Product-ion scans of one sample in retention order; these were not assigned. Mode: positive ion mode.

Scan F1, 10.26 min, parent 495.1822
peaks <- data.frame(mz = c(127.0139, 147.1145, 165.0293, 175.0132, 179.0443, 181.0237, 195.0389, 209.0544, 227.0435, 231.0757, 239.0428, 257.0534, 283.1057, 295.1066, 313.1158, 339.1685, 369.1779, 383.0600, 439.1226, 495.1837),
  intensity = c(12, 2, 1, 3, 11, 30, 11, 8, 5, 1, 2, 3, 20, 1, 53, 4, 94, 6, 100, 79))

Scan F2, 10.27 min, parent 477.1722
peaks <- data.frame(mz = c(147.1150, 260.9887, 289.0201, 337.0188, 393.0811, 421.1116, 449.1422, 477.1729),
  intensity = c(2, 10, 4, 35, 100, 19, 10, 13))

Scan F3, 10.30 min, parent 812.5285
peaks <- data.frame(mz = c(207.9738, 339.0981, 381.3395, 418.1851, 456.3371, 530.3226, 593.9963, 605.5820, 627.6522, 645.8602, 657.6416, 683.0431, 714.5968, 725.5400, 726.6338, 733.9181, 750.4618, 768.9271, 772.2461, 785.8851, 794.5903, 795.4806),
  intensity = c(86, 2, 2, 3, 2, 2, 2, 98, 64, 11, 3, 2, 45, 100, 3, 2, 2, 3, 4, 2, 4, 5))

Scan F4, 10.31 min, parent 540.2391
peaks <- data.frame(mz = c(103.0376, 127.0138, 133.0844, 147.1146, 175.0130, 179.0444, 181.0233, 195.0389, 201.0990, 209.0541, 227.0432, 231.0738, 239.0427, 257.0535, 283.1053, 313.1154, 345.3143, 369.1773, 383.0609, 433.3657, 439.1219, 495.1832),
  intensity = c(5, 16, 3, 3, 5, 12, 51, 10, 5, 9, 9, 3, 5, 6, 20, 70, 3, 100, 5, 2, 91, 61))

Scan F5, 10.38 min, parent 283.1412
peaks <- data.frame(mz = c(89.0547, 123.1120, 133.0133, 155.0612, 167.1401, 177.0755, 199.1007, 205.0832, 209.1581, 211.1276, 212.1731, 213.2316, 223.0328, 225.1720, 227.0317, 229.2287, 237.2163, 241.1498, 247.2626, 251.1405, 265.2605, 266.2193),
  intensity = c(5, 3, 8, 3, 3, 11, 3, 6, 6, 4, 3, 3, 5, 3, 54, 3, 6, 3, 10, 9, 100, 11))

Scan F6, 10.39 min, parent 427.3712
peaks <- data.frame(mz = c(101.0585, 111.0427, 113.0341, 129.0529, 147.0627, 150.1314, 212.1418, 229.9339, 269.2074, 288.1977, 295.3215, 318.8513, 372.6803, 409.2246),
  intensity = c(41, 100, 3, 68, 8, 3, 2, 3, 15, 2, 2, 6, 2, 18))

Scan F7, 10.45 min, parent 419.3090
peaks <- data.frame(mz = c(127.0306, 148.9385, 221.0299, 247.2158, 275.0653, 293.1397, 297.1562, 314.1116, 334.1514, 335.2395, 345.3141, 358.9951, 361.2458, 373.2242, 375.0811, 383.2319, 387.1889, 391.3980, 392.2081, 401.2657, 402.1690, 402.9642),
  intensity = c(50, 13, 3, 4, 100, 42, 8, 4, 5, 3, 6, 8, 4, 4, 7, 3, 3, 6, 5, 22, 12, 4))

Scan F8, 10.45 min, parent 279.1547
peaks <- data.frame(mz = c(95.0843, 105.0323, 109.0997, 121.0995, 123.1150, 135.1149, 137.0943, 137.1303, 147.1145, 149.0211, 149.1307, 151.1088, 159.0777, 161.1291, 163.1449, 173.1310, 177.1257, 179.0307, 201.0432, 243.2059, 255.9099, 261.2181),
  intensity = c(52, 48, 64, 31, 54, 29, 47, 25, 15, 100, 23, 21, 18, 13, 15, 17, 21, 13, 22, 18, 18, 45))

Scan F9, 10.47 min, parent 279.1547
peaks <- data.frame(mz = c(123.1317, 135.1100, 137.1557, 141.0959, 149.1067, 155.0918, 157.1690, 166.9716, 187.1221, 203.1491, 205.0505, 209.2370, 219.1828, 223.2157, 233.2479, 235.1689, 235.9073, 237.1060, 243.1601, 251.1650, 261.1590, 262.2520),
  intensity = c(4, 4, 4, 4, 22, 6, 3, 9, 5, 6, 100, 4, 11, 7, 6, 6, 3, 7, 12, 5, 56, 8))

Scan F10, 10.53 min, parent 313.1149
peaks <- data.frame(mz = c(91.0531, 105.0322, 109.0999, 111.0428, 129.0529, 129.0682, 175.0130, 183.0986, 191.0827, 193.0984, 227.0436, 231.0744, 257.0537, 267.1123, 283.1056, 295.1444, 313.1158),
  intensity = c(1, 9, 1, 1, 1, 1, 16, 1, 1, 7, 9, 2, 25, 1, 2, 1, 100))

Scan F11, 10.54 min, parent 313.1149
peaks <- data.frame(mz = c(83.0641, 105.0868, 157.1591, 175.0601, 183.0912, 193.1008, 205.0045, 227.0466, 231.0978, 235.0938, 239.1577, 243.0641, 253.2460, 257.0808, 267.0994, 268.1610, 271.2703, 277.2240, 283.0361, 295.1473, 296.2370, 299.2253),
  intensity = c(28, 4, 3, 21, 6, 20, 15, 8, 6, 6, 13, 4, 12, 100, 7, 3, 13, 4, 3, 25, 3, 3))

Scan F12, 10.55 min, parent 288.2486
peaks <- data.frame(mz = c(106.0850, 177.0649, 178.0684, 227.1973, 265.9381, 270.2388, 288.2496),
  intensity = c(100, 3, 10, 34, 2, 4, 58))

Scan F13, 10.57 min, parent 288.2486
peaks <- data.frame(mz = c(88.0640, 106.0720, 141.1436, 170.9232, 177.1494, 178.0689, 191.1364, 212.0330, 225.1810, 227.2640, 228.2853, 229.1218, 232.1078, 243.2665, 244.1952, 247.0105, 253.2084, 256.2698, 260.3218, 270.2648, 271.1752, 282.8227),
  intensity = c(13, 100, 2, 1, 2, 5, 2, 1, 3, 43, 3, 2, 3, 1, 3, 2, 2, 2, 1, 21, 12, 2))

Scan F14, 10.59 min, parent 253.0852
peaks <- data.frame(mz = c(95.0843, 97.1000, 105.0323, 108.9250, 109.0998, 116.9666, 121.0997, 123.1152, 126.9356, 132.9605, 133.0636, 135.1145, 150.9538, 168.9814, 193.0002, 195.0330, 197.1148, 207.2078, 217.1921, 229.9203, 235.2018, 239.9158),
  intensity = c(21, 10, 10, 25, 23, 24, 7, 14, 7, 7, 7, 9, 10, 42, 11, 10, 16, 12, 20, 100, 19, 28))

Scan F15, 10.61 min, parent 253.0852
peaks <- data.frame(mz = c(111.1095, 121.0216, 123.0842, 125.1461, 139.0864, 140.9538, 147.0819, 149.1054, 151.0701, 165.1048, 171.2185, 179.1641, 192.9923, 195.0402, 197.0508, 207.2297, 209.2119, 210.9941, 217.2012, 221.0931, 235.1086, 236.0625),
  intensity = c(4, 2, 2, 2, 4, 2, 2, 2, 4, 2, 3, 2, 13, 15, 7, 12, 2, 12, 19, 4, 100, 3))

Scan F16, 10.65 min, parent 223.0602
peaks <- data.frame(mz = c(105.0322, 145.0629, 164.9555, 181.0992, 205.0983, 205.1566, 207.0294, 209.0087, 210.9879, 223.0607),
  intensity = c(24, 5, 3, 1, 2, 1, 38, 24, 1, 100))

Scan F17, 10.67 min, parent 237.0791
peaks <- data.frame(mz = c(105.0323, 116.9666, 134.9769, 152.9871, 195.0334, 227.9222),
  intensity = c(3, 85, 11, 3, 100, 4))

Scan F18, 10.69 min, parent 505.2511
peaks <- data.frame(mz = c(106.8730, 108.0430, 161.8020, 164.9173, 175.0722, 184.8856, 184.9920, 225.0067, 274.9715, 294.2349, 343.1276, 345.9524, 353.1831, 382.6754, 425.1659, 447.1999),
  intensity = c(6, 65, 5, 7, 5, 12, 13, 5, 5, 4, 17, 5, 11, 4, 23, 100))

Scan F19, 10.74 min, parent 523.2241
peaks <- data.frame(mz = c(104.1056, 108.0430, 146.1452, 154.1079, 163.9641, 172.0487, 214.1663, 266.7984, 385.2875, 412.0390, 465.1745, 474.7000, 483.8456, 487.2844, 505.0938),
  intensity = c(16, 95, 5, 6, 7, 7, 6, 6, 100, 11, 7, 5, 7, 7, 11))

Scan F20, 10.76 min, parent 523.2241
peaks <- data.frame(mz = c(201.1435, 338.3801, 343.1673, 383.2397, 385.2470, 392.3292, 401.2395, 409.1281, 423.3954, 438.1395, 463.2405, 464.2556, 465.2960, 477.1837, 478.3682, 479.2030, 481.4521, 493.0496, 496.9585, 505.1158, 506.2619, 514.5540),
  intensity = c(8, 7, 6, 4, 31, 4, 3, 3, 4, 5, 8, 5, 52, 4, 9, 8, 3, 5, 3, 100, 23, 8))

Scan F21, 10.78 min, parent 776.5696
peaks <- data.frame(mz = c(184.0242, 357.0223, 393.4588, 492.3453, 540.2135, 575.0847, 588.1163, 591.7054, 629.3329, 633.3730, 642.2045, 663.4856, 678.0270, 727.1599, 732.4797, 740.9668, 745.1681, 748.5649, 757.7720, 758.5070, 759.4785, 768.4048),
  intensity = c(4, 4, 3, 3, 6, 3, 3, 100, 5, 5, 4, 2, 5, 6, 5, 5, 11, 7, 4, 14, 7, 2))

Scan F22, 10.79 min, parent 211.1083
peaks <- data.frame(mz = c(91.0532, 105.0687, 107.0479, 109.0999, 133.0632, 138.9910, 140.9892, 165.1619, 193.0986, 193.1560, 211.1089),
  intensity = c(100, 16, 2, 1, 3, 2, 2, 2, 9, 2, 84))

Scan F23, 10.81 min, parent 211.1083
peaks <- data.frame(mz = c(91.0275, 95.1158, 97.1233, 105.0677, 107.0140, 109.1063, 121.1116, 133.0476, 133.9976, 136.1389, 137.0998, 141.1347, 147.0458, 149.1533, 151.1279, 165.1080, 168.9536, 175.1305, 181.1858, 183.1382, 193.1416, 194.0604),
  intensity = c(14, 2, 3, 23, 5, 2, 1, 22, 3, 2, 5, 3, 6, 3, 5, 28, 6, 12, 1, 3, 100, 3))

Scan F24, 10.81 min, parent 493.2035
peaks <- data.frame(mz = c(104.0987, 125.0346, 147.1148, 175.0133, 177.0651, 181.0234, 193.0597, 195.0392, 207.0748, 227.0439, 239.0421, 257.0544, 283.1057, 295.1073, 313.1154, 339.1651, 369.1775, 381.0818, 437.1427, 448.2035, 452.8858, 493.2044),
  intensity = c(1, 10, 1, 1, 8, 26, 9, 1, 8, 3, 1, 2, 12, 1, 28, 2, 79, 2, 68, 5, 2, 100))

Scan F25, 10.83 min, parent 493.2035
peaks <- data.frame(mz = c(313.1470, 339.1544, 355.3733, 369.1598, 369.7798, 380.9500, 419.2296, 432.9658, 434.1603, 435.5091, 437.1882, 438.2333, 448.1105, 449.0784, 451.1847, 458.2769, 475.2292, 476.2443, 484.8241),
  intensity = c(1, 2, 1, 34, 1, 2, 2, 3, 1, 2, 100, 7, 14, 2, 3, 1, 5, 4, 6))

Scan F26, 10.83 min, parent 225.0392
peaks <- data.frame(mz = c(95.0842, 105.0322, 108.9020, 109.0997, 121.0630, 123.0788, 123.1154, 137.1308, 147.0420, 151.1090, 151.1205, 165.0523, 166.0564, 166.9550, 168.1358, 179.1771, 182.1509, 197.0935, 207.1463, 207.1714, 209.0256, 211.0052),
  intensity = c(7, 100, 3, 8, 2, 4, 7, 4, 8, 2, 3, 5, 2, 17, 4, 7, 5, 9, 4, 11, 22, 12))

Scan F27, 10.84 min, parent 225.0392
peaks <- data.frame(mz = c(84.9536, 105.0310, 109.0738, 141.0822, 143.1107, 149.1693, 155.1470, 157.0809, 165.1008, 167.1174, 169.0833, 176.9731, 179.1589, 183.1447, 189.1193, 194.9046, 197.2194, 198.9787, 206.0993, 207.1874, 208.2518, 209.0190),
  intensity = c(4, 24, 3, 7, 2, 6, 4, 3, 9, 3, 7, 3, 21, 6, 5, 2, 11, 2, 4, 100, 5, 70))

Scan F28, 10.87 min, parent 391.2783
peaks <- data.frame(mz = c(149.0213, 167.0315, 204.1443, 366.1698),
  intensity = c(100, 12, 2, 2))

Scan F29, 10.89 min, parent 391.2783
peaks <- data.frame(mz = c(71.0898, 113.0623, 148.9715, 166.9808, 187.0840, 259.7429, 261.0819, 279.1241, 331.3360, 345.3972, 373.2467, 374.2017, 391.2729),
  intensity = c(5, 32, 74, 18, 1, 1, 22, 100, 1, 1, 7, 1, 15))

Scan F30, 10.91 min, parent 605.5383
peaks <- data.frame(mz = c(93.0688, 95.0844, 97.1000, 107.0842, 109.0998, 111.1154, 121.0995, 123.1153, 125.1300, 135.1149, 137.1306, 149.1306, 151.1461, 153.1256, 163.1461, 165.1615, 247.2378, 249.2548, 265.2488, 267.2644, 287.2480, 605.5413),
  intensity = c(7, 54, 27, 6, 45, 19, 25, 21, 3, 28, 11, 10, 4, 4, 5, 3, 8, 2, 22, 9, 2, 100))

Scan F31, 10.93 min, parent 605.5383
peaks <- data.frame(mz = c(249.1604, 265.2441, 270.2073, 321.2981, 341.1171, 403.3158, 443.2175, 467.3239, 473.4007, 491.2663, 499.3090, 540.9847, 544.9648, 546.0688, 547.5139, 560.7681, 569.5073, 587.2570, 588.3301, 596.4984, 597.2702, 605.5347),
  intensity = c(3, 26, 4, 5, 3, 3, 3, 5, 3, 3, 6, 3, 10, 7, 7, 6, 6, 21, 23, 10, 3, 100))

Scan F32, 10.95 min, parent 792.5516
peaks <- data.frame(mz = c(184.0239, 294.0199, 327.1335, 353.1073, 452.1487, 475.2402, 485.3547, 605.6475, 606.6693, 607.5701, 619.0508, 653.6291, 663.3799, 705.5588, 733.4559, 734.7159, 748.5669, 749.4890, 757.2052, 774.2516, 775.6508, 786.5513),
  intensity = c(3, 3, 5, 3, 3, 3, 4, 5, 24, 100, 4, 5, 8, 16, 3, 4, 4, 6, 6, 12, 24, 3))

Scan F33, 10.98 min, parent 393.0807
peaks <- data.frame(mz = c(130.8758, 148.9913, 150.0667, 151.0813, 155.1457, 203.2101, 279.2146, 280.9586, 308.0091, 313.2357, 333.0841, 334.9693, 337.0982, 347.3434, 349.1684, 351.0629, 357.1436, 358.4158, 361.1129, 365.7339, 375.1041, 376.1314),
  intensity = c(6, 13, 30, 19, 9, 7, 11, 52, 5, 5, 42, 10, 38, 11, 17, 6, 12, 6, 20, 12, 100, 21))

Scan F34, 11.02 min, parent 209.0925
peaks <- data.frame(mz = c(95.0618, 109.0983, 111.0243, 121.0312, 125.1064, 131.0044, 135.1277, 137.9962, 139.1579, 141.0789, 149.0797, 151.1241, 153.0430, 163.0929, 167.0431, 167.9384, 173.1106, 181.0746, 191.0376, 192.0474, 193.0622, 200.0130),
  intensity = c(4, 6, 4, 3, 11, 16, 10, 5, 3, 3, 10, 16, 36, 36, 17, 4, 7, 15, 100, 19, 13, 3))

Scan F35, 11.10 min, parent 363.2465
peaks <- data.frame(mz = c(99.0574, 149.0517, 159.1243, 189.0918, 195.0717, 207.1877, 223.0620, 233.1832, 241.2214, 247.1730, 265.2003, 271.1931, 285.1964, 301.2816, 305.2317, 317.2031, 318.0302, 319.0189, 331.1567, 345.2806, 346.1331, 354.9512),
  intensity = c(27, 18, 4, 3, 11, 3, 3, 2, 3, 100, 24, 4, 3, 5, 3, 26, 3, 2, 4, 36, 4, 4))

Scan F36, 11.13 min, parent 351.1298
peaks <- data.frame(mz = c(94.1116, 177.1035, 187.2404, 207.1212, 209.1582, 231.1387, 245.0681, 255.2501, 260.0278, 266.0555, 273.2245, 274.8461, 291.0414, 293.1060, 295.1876, 305.1869, 306.8624, 309.2400, 315.1198, 319.8146, 323.1060, 333.2474),
  intensity = c(4, 6, 9, 4, 6, 6, 4, 5, 5, 9, 6, 4, 10, 10, 4, 34, 4, 4, 6, 6, 4, 100))

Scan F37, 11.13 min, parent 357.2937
peaks <- data.frame(mz = c(91.0531, 105.0323, 115.0375, 119.0844, 227.9219, 239.1036, 240.2291, 265.2839, 267.9642, 270.1311, 271.1312, 279.9517, 286.0069, 287.0033, 298.8433, 301.1157, 316.8540, 317.8546, 324.9797, 326.8494, 341.0135, 357.2904),
  intensity = c(11, 20, 23, 4, 5, 2, 30, 2, 36, 3, 6, 2, 3, 8, 4, 4, 100, 3, 4, 21, 13, 4))

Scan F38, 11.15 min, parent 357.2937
peaks <- data.frame(mz = c(114.9964, 133.0465, 225.1742, 227.0658, 235.1241, 236.9874, 239.1333, 240.2690, 245.1234, 253.1323, 263.0787, 271.1116, 297.0674, 298.8847, 301.1463, 311.1577, 312.6845, 317.0319, 325.3024, 339.1132, 340.1251, 340.9535),
  intensity = c(23, 14, 3, 19, 4, 4, 4, 22, 84, 3, 10, 7, 4, 3, 13, 7, 3, 3, 4, 47, 5, 100))

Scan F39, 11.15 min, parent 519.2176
peaks <- data.frame(mz = c(117.8808, 137.8343, 165.0281, 188.0611, 203.0806, 233.0901, 267.0944, 306.1524, 308.2907, 313.1139, 331.1260, 365.2498, 369.1769, 395.0965, 407.1007, 416.1651, 439.1849, 449.8412, 451.1580, 463.1577, 481.2719, 519.2192),
  intensity = c(1, 1, 1, 1, 1, 22, 1, 1, 1, 2, 1, 1, 8, 17, 1, 1, 1, 1, 27, 36, 1, 100))

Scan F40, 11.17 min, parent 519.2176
peaks <- data.frame(mz = c(233.1040, 267.1381, 313.0912, 369.2254, 387.3588, 395.2011, 429.2349, 433.8110, 447.3525, 449.3201, 451.2390, 455.9402, 459.1805, 460.3202, 463.1755, 464.2096, 475.1138, 477.2425, 497.1696, 501.2197, 502.5887, 510.1789),
  intensity = c(10, 3, 6, 8, 2, 1, 2, 2, 2, 2, 55, 2, 4, 2, 100, 3, 1, 2, 2, 16, 6, 2))

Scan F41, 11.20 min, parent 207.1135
peaks <- data.frame(mz = c(91.0532, 128.0604, 129.0683, 140.9888, 164.9279, 178.0753, 179.0830, 189.1606, 192.0906, 207.1139),
  intensity = c(18, 1, 86, 1, 2, 8, 8, 1, 1, 100))

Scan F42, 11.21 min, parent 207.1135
peaks <- data.frame(mz = c(83.0216, 91.0841, 95.1092, 99.9922, 100.8584, 121.0718, 122.9857, 129.0985, 137.1074, 138.1376, 149.1529, 163.9901, 165.1095, 165.9884, 171.1622, 179.1292, 189.1981, 190.0844, 192.8962, 200.9577),
  intensity = c(1, 6, 3, 2, 4, 2, 3, 100, 5, 1, 6, 4, 12, 1, 2, 8, 21, 4, 10, 3))

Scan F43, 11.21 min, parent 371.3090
peaks <- data.frame(mz = c(101.0585, 105.0322, 111.0426, 116.9665, 129.0528, 133.0840, 138.9907, 147.0633, 175.0128, 195.0331, 231.0746, 259.0736, 268.2596, 268.9464, 285.0054, 310.9925, 314.1185, 315.1318, 329.0027, 355.0645, 361.9581, 371.3126),
  intensity = c(4, 5, 15, 10, 16, 2, 2, 3, 7, 73, 7, 4, 18, 6, 14, 6, 12, 100, 8, 16, 4, 4))

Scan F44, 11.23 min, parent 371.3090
peaks <- data.frame(mz = c(111.0817, 129.0182, 147.0152, 241.0742, 259.1194, 268.2957, 311.0788, 312.9493, 314.0681, 315.0764, 329.0463, 339.1979, 353.1434, 354.9597, 371.3133),
  intensity = c(1, 6, 8, 10, 36, 7, 2, 3, 15, 100, 3, 2, 9, 29, 2))

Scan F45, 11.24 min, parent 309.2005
peaks <- data.frame(mz = c(105.0684, 115.0374, 121.0997, 133.0994, 161.0934, 165.0524, 175.1092, 179.1042, 193.1194, 197.0784, 203.1037, 205.0979, 221.1140, 231.1139, 249.1808, 253.1398, 259.1647, 263.1968, 273.1227, 277.1756, 291.1916, 309.2014),
  intensity = c(2, 31, 2, 2, 2, 4, 2, 2, 7, 3, 4, 2, 80, 4, 3, 100, 1, 2, 1, 8, 1, 60))

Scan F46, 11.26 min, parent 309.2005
peaks <- data.frame(mz = c(115.1045, 161.1975, 175.1289, 193.1806, 199.1963, 203.0411, 221.0865, 227.1744, 231.1392, 235.0863, 239.3014, 253.1461, 259.2346, 263.1613, 273.2439, 277.1601, 281.3146, 291.1276),
  intensity = c(5, 3, 2, 4, 1, 1, 55, 1, 7, 3, 2, 100, 2, 9, 2, 56, 3, 16))

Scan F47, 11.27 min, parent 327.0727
peaks <- data.frame(mz = c(105.0464, 167.1300, 174.9665, 203.9234, 205.1217, 207.0384, 217.2134, 223.0670, 233.2374, 239.0659, 248.1353, 250.9026, 253.2281, 262.1224, 267.0580, 267.7165, 280.0296, 281.2002, 285.2631, 295.2344, 299.8734, 309.2899),
  intensity = c(9, 3, 13, 4, 9, 64, 5, 11, 4, 3, 4, 100, 13, 4, 6, 4, 4, 7, 4, 7, 4, 25))

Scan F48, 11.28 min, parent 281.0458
peaks <- data.frame(mz = c(105.0673, 125.0922, 135.0931, 151.1473, 163.0406, 167.1401, 211.1736, 221.1560, 223.1673, 225.0546, 230.9689, 235.0193, 238.0492, 239.1797, 245.2005, 248.1824, 249.2155, 251.0829, 253.1352, 262.0662, 263.2109, 264.3145),
  intensity = c(8, 7, 5, 6, 7, 4, 5, 4, 9, 8, 5, 9, 10, 7, 20, 6, 11, 5, 16, 5, 100, 6))

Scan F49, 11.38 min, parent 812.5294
peaks <- data.frame(mz = c(207.9583, 355.2609, 436.2273, 454.3107, 469.2250, 482.2782, 528.3840, 530.3594, 605.5948, 606.2743, 627.5827, 644.2865, 645.6529, 694.9583, 705.8964, 714.6788, 715.4994, 718.6686, 725.5701, 749.4833, 794.6055, 795.5494),
  intensity = c(83, 2, 1, 9, 2, 2, 7, 2, 100, 4, 59, 1, 6, 4, 1, 35, 4, 2, 87, 2, 3, 3))

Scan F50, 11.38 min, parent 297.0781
peaks <- data.frame(mz = c(95.0845, 97.1001, 105.0324, 105.0684, 109.0999, 121.0994, 123.1150, 135.1148, 149.1306, 163.1466, 165.1612, 191.0831, 219.0777, 227.9222, 261.2177, 267.0310, 279.1757, 279.2286, 280.1245, 281.0481, 283.0267, 285.0424),
  intensity = c(26, 6, 100, 12, 25, 13, 8, 12, 11, 8, 6, 19, 20, 11, 19, 18, 9, 70, 21, 47, 52, 14))

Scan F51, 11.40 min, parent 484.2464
peaks <- data.frame(mz = c(99.0791, 133.0839, 153.0889, 155.1046, 169.0846, 171.0990, 177.1100, 225.1089, 255.1202, 395.2009),
  intensity = c(3, 3, 4, 8, 1, 1, 1, 100, 1, 24))

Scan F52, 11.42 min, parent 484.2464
peaks <- data.frame(mz = c(225.1163, 395.1896, 399.1340, 440.0930, 465.7223, 467.2630),
  intensity = c(9, 100, 1, 1, 3, 98))

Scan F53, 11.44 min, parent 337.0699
peaks <- data.frame(mz = c(148.1455, 161.1380, 195.8894, 217.1256, 233.1680, 239.2133, 245.1664, 259.1440, 263.2246, 263.9592, 273.2697, 275.2775, 277.1801, 279.1144, 281.2264, 291.3289, 293.0098, 301.2945, 305.2135, 309.2781, 319.2563, 320.2391),
  intensity = c(3, 7, 5, 5, 4, 7, 4, 5, 4, 4, 4, 5, 24, 9, 6, 6, 7, 16, 11, 8, 100, 16))

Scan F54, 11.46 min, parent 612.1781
peaks <- data.frame(mz = c(221.1362, 222.2057, 283.1623, 300.1735, 344.2616, 355.1088, 356.1447, 357.0669, 362.2678, 373.1418, 473.6513, 474.3927, 527.0763, 538.3947, 539.0760, 567.7578, 579.3124, 591.4283, 594.3830, 595.2555, 600.6734, 603.9996),
  intensity = c(7, 5, 3, 3, 4, 32, 24, 65, 4, 5, 3, 13, 4, 6, 7, 5, 5, 3, 15, 100, 3, 19))

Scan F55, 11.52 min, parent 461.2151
peaks <- data.frame(mz = c(109.0401, 147.1148, 161.0343, 163.1095, 165.0290, 175.0858, 219.1717, 241.0592, 243.0157, 297.1212, 349.0570, 353.1830, 405.1532, 461.2159),
  intensity = c(3, 1, 1, 4, 20, 1, 2, 6, 1, 9, 4, 75, 24, 100))

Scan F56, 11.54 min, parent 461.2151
peaks <- data.frame(mz = c(219.1402, 297.1280, 341.3362, 342.2219, 348.3323, 349.0470, 353.1354, 354.1856, 401.1917, 402.3299, 403.2615, 405.1109, 406.1286, 416.3831, 425.1836, 443.1572, 444.4034, 452.4041),
  intensity = c(2, 2, 1, 1, 1, 3, 80, 3, 3, 1, 3, 100, 2, 1, 1, 10, 2, 2))

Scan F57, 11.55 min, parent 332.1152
peaks <- data.frame(mz = c(98.9834, 150.0489, 150.1042, 151.0289, 168.9771, 175.0123, 182.8231, 209.0932, 210.0964, 211.0995, 212.1023, 248.1975, 260.1875, 267.9355, 290.2439, 302.8016),
  intensity = c(7, 4, 4, 4, 5, 5, 4, 14, 69, 97, 59, 19, 4, 9, 100, 4))

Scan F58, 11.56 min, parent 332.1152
peaks <- data.frame(mz = c(149.9626, 209.0506, 210.0602, 211.0566, 212.0607, 246.0545, 247.0292, 251.1420, 255.1636, 256.0223, 271.2972, 272.2057, 279.1973, 287.1166, 288.1023, 290.2338, 290.9664, 295.9842, 300.0215, 305.1284, 314.1656, 315.0799),
  intensity = c(6, 15, 71, 83, 100, 10, 9, 9, 10, 6, 10, 20, 7, 10, 7, 56, 15, 5, 15, 5, 50, 73))

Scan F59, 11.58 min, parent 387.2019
peaks <- data.frame(mz = c(163.1104, 252.1964, 298.2837, 299.3263, 303.1667, 325.1280, 327.1743, 327.9642, 329.1581, 330.1684, 331.2661, 332.2278, 341.3127, 342.3136, 343.2991, 345.6855, 352.3161, 353.2221, 358.1228, 360.1925, 370.1497, 371.2286),
  intensity = c(12, 4, 4, 5, 3, 20, 4, 4, 9, 14, 10, 42, 3, 5, 27, 3, 5, 8, 3, 5, 34, 100))

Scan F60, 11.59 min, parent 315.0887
peaks <- data.frame(mz = c(91.0532, 105.0322, 115.0531, 115.0855, 117.0683, 138.9912, 167.0834, 187.1092, 191.0829, 193.0983, 195.0771, 199.1097, 212.9041, 219.0771, 221.0699, 257.8857, 259.0091, 269.1306, 269.1851, 274.9644, 279.1131, 297.1234),
  intensity = c(5, 100, 5, 3, 14, 3, 18, 25, 11, 13, 7, 3, 3, 9, 4, 3, 3, 4, 4, 11, 3, 25))

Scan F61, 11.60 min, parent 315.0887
peaks <- data.frame(mz = c(105.0105, 117.1304, 167.0818, 177.0338, 185.1877, 187.0845, 193.1829, 203.0043, 213.1724, 237.2968, 255.0905, 259.2766, 269.2142, 270.3404, 271.2563, 272.1017, 273.1747, 283.1516, 285.2522, 287.1420, 297.1516, 298.1523),
  intensity = c(7, 10, 11, 3, 4, 18, 12, 4, 7, 6, 3, 3, 23, 3, 3, 3, 6, 10, 4, 8, 100, 18))

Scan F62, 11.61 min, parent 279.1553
peaks <- data.frame(mz = c(95.0844, 105.0323, 109.0999, 121.0997, 123.1151, 135.1154, 137.1305, 149.0213, 149.1293, 151.1465, 161.0576, 161.1293, 177.1601, 179.0334, 181.1205, 191.1032, 223.1294, 243.2082, 247.1661, 261.1795, 261.2179, 262.2228),
  intensity = c(37, 15, 44, 20, 30, 14, 15, 100, 12, 11, 23, 16, 11, 13, 9, 10, 26, 18, 11, 12, 51, 10))

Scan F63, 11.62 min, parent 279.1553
peaks <- data.frame(mz = c(123.1395, 137.0312, 148.9781, 161.1655, 167.0576, 173.2228, 177.1830, 179.1319, 183.0597, 203.1054, 205.0637, 209.1457, 219.0752, 221.1725, 223.1857, 235.2881, 239.2742, 243.2332, 247.2109, 251.1543, 261.1151, 262.0948),
  intensity = c(5, 5, 20, 6, 5, 6, 3, 5, 4, 3, 100, 4, 5, 3, 6, 4, 2, 21, 3, 6, 57, 6))

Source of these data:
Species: Homo sapiens
Mass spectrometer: LTQ Orbitrap Velos
Study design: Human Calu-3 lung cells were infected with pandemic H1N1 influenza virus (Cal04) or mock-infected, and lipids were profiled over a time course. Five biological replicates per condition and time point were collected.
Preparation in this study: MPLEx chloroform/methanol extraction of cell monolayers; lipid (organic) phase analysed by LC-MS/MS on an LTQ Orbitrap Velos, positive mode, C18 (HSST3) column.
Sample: extract: MPLEx chloroform/methanol, organic phase (lipids); strain: Calu-3; material: cultured lung cells, lipid extract; treatment: pandemic H1N1 influenza virus (Cal04); time: 7 h; method: lipidomics LC-MS/MS, positive mode, C18 column, LTQ Orbitrap Velos
Dataset: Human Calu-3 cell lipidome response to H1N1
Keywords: omics, lipidomics, H7N9
